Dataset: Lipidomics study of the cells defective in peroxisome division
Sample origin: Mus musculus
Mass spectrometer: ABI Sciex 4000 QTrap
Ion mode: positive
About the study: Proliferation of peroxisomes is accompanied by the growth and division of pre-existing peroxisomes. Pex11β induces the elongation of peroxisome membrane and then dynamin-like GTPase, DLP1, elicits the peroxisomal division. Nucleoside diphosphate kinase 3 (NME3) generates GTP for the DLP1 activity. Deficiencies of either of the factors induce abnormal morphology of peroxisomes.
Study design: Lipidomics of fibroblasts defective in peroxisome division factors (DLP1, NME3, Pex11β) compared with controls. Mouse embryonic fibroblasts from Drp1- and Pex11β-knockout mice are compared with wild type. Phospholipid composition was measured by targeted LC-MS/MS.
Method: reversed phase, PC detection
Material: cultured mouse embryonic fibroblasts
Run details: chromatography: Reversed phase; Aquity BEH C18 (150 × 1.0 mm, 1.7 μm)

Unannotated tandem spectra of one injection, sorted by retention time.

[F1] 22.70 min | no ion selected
**high** 696.20

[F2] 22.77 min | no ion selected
**mid** 492.80 / 535.40 / 665.50
**high** 552.90

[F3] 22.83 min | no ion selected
**high** 431.20 / 653.80

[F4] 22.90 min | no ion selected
**mid** 638.90 / 715.50 / 849.30
**high** 604.60

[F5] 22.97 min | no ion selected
**mid** 636.90
**high** 705.90

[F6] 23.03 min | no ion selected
**high** 538.80 / 918.40

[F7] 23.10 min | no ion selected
**high** 604.55 / 1007.60

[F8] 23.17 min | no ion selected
**high** 403.80 / 412.50

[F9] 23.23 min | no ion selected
**high** 524.30 / 604.70

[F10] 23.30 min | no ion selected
**mid** 511.60 / 576.70 / 818.80
**high** 605.00

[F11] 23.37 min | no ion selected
**mid** 425.00 / 538.60
**high** 496.50 / 602.00

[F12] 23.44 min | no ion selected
**high** 524.80 / 539.00 / 577.80 / 782.90 / 1036.50
